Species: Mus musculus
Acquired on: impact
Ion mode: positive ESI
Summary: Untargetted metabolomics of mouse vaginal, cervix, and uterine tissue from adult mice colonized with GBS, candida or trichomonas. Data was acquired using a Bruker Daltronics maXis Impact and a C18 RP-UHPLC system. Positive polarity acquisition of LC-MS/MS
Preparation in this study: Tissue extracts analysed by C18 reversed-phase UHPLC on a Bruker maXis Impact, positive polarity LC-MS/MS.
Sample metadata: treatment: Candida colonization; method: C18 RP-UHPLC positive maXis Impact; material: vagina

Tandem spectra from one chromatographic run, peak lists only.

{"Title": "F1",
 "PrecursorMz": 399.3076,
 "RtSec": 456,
 "productMz": [184.0704,311.2403,311.2930,312.2960,339.2177,399.3072],
 "int": [2,2,42,10,2,100]}

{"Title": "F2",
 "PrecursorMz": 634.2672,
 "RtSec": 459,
 "productMz": [184.0724,311.2945,312.2958,368.3497,510.2841,634.2679],
 "int": [100,24,5,4,8,10]}

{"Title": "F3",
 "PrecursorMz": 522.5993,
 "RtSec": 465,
 "productMz": [184.0729,325.3097,341.3033,519.2131,519.2589,520.2674,522.5969],
 "int": [8,5,5,3,12,13,100]}

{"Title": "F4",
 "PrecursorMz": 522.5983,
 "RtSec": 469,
 "productMz": [184.0721,258.1001,270.3138,311.2930,312.2982,313.2000,325.3099,326.3094,331.2185,504.3338,519.2639,520.2662,520.5787,522.5978],
 "int": [6,2,3,16,4,2,7,2,3,2,11,9,2,100]}

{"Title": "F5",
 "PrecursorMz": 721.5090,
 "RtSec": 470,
 "productMz": [184.0720,185.0755,542.4899,666.4833,721.5081],
 "int": [100,7,12,12,74]}

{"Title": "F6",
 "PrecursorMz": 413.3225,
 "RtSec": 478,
 "productMz": [163.0153,184.0690,216.9777,258.0385,264.2707,311.2950,312.2972,337.2017,355.2121,362.2478,372.2680,413.3236],
 "int": [2,3,2,1,1,27,7,4,1,1,1,100]}

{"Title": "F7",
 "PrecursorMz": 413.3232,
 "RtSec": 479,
 "productMz": [184.0685,217.1035,311.2925,312.2984,337.2066,338.2089,413.3237],
 "int": [2,2,26,5,2,2,100]}

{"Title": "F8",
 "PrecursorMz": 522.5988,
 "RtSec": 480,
 "productMz": [174.9899,184.0730,252.8777,264.2634,307.1159,331.2093,337.1723,363.1658,419.2348,519.2593,520.2654,520.5811,522.5969],
 "int": [2,26,2,2,3,2,2,7,3,26,20,4,100]}

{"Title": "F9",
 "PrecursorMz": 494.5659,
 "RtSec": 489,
 "productMz": [184.0737,270.3165,307.1098,441.2174,494.5664],
 "int": [10,3,4,5,100]}

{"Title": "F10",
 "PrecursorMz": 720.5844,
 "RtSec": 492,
 "productMz": [146.9820,184.0724,185.0760,361.2748,542.4913,576.5068,666.4828],
 "int": [6,100,7,7,26,6,22]}

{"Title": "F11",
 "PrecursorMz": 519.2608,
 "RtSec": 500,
 "productMz": [270.3162,362.2572,363.1733,371.2638,371.7694,516.3975,519.2614],
 "int": [4,4,3,4,2,3,100]}

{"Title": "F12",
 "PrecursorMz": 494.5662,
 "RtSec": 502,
 "productMz": [184.0728,184.8891,363.1685,441.2209,494.5647],
 "int": [3,2,2,3,100]}

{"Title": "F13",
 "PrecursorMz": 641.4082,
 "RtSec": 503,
 "productMz": [184.0737,283.2600,284.2685,311.2969,339.3272,560.3596,638.3668,639.3932,641.4073],
 "int": [19,3,5,5,6,7,3,14,100]}

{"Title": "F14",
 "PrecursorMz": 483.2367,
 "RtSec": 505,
 "productMz": [142.9371,480.5496,481.5539,483.2349],
 "int": [29,100,34,36]}

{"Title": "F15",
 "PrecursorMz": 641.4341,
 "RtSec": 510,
 "productMz": [184.0727,195.1347,283.2593,447.2921,638.5002,639.3956,641.4330],
 "int": [10,3,9,3,3,6,100]}

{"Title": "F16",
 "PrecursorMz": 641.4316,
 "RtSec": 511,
 "productMz": [184.0714,283.2610,284.2624,639.3974,641.4361],
 "int": [7,2,3,4,100]}

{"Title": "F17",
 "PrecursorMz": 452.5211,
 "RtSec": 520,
 "productMz": [184.0745,184.8865,452.5180],
 "int": [5,4,100]}

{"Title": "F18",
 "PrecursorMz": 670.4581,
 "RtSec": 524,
 "productMz": [117.0907,184.0720,283.2621,284.2679,311.2945,312.2979,622.0280,668.6232,670.4596],
 "int": [2,4,10,3,11,3,4,5,100]}

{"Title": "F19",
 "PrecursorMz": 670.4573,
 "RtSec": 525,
 "productMz": [117.0915,184.0700,283.2629,284.2639,311.2936,312.3014,447.2924,622.0226,668.6194,670.4570],
 "int": [2,4,7,2,12,3,2,5,5,100]}

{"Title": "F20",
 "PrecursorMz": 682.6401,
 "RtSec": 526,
 "productMz": [184.0714,283.2620,284.2705,297.2773,298.2817,311.2945,312.2959,325.3105,682.6370],
 "int": [10,31,9,79,10,100,24,4,50]}

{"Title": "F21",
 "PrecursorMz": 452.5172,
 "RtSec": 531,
 "productMz": [451.2457,452.2452,452.5197],
 "int": [16,4,100]}

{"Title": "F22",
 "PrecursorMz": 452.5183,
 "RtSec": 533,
 "productMz": [451.2453,452.2537,452.5181],
 "int": [14,4,100]}

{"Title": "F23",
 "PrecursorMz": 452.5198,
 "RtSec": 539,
 "productMz": [184.8908,452.5201],
 "int": [3,100]}

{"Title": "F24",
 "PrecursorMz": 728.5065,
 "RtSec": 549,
 "productMz": [86.0976,146.9812,184.0722,339.2878,362.2749,523.4729,542.4904,544.5083,545.4526,546.4576,668.5068,669.4510,670.4485,728.4988],
 "int": [5,35,66,5,6,11,7,8,15,7,8,15,5,100]}

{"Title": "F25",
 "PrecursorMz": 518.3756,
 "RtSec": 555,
 "productMz": [249.0635,270.3147,305.1290,306.1287,361.1922,362.1957,417.2554,418.2582,419.2701,451.3764,473.3184,474.3192],
 "int": [6,5,24,6,100,28,45,12,5,8,22,6]}

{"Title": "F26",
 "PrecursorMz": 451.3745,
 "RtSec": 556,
 "productMz": [184.0696,184.8860],
 "int": [90,100]}

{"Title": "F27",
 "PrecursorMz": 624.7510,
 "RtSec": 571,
 "productMz": [540.0063,622.0293,623.0325],
 "int": [10,100,17]}

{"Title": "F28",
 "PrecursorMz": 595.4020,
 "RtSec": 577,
 "productMz": [158.9645,184.8911,226.9502,252.8740,255.9307,265.9600,320.8630,595.3961],
 "int": [8,10,13,18,5,10,13,100]}

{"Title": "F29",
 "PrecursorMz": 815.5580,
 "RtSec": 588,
 "productMz": [146.9803,184.0725,185.0764,207.9950,226.9511,759.5239,780.5463,781.5592,812.5200,812.6145,813.5419,815.5656],
 "int": [8,100,11,5,6,4,5,5,9,6,7,75]}

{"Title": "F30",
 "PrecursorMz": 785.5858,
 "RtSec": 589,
 "productMz": [146.9809,184.0723,185.0763,577.5171,599.4985,723.4933,724.4965,782.5679,783.5708],
 "int": [21,100,5,7,9,11,5,16,10]}
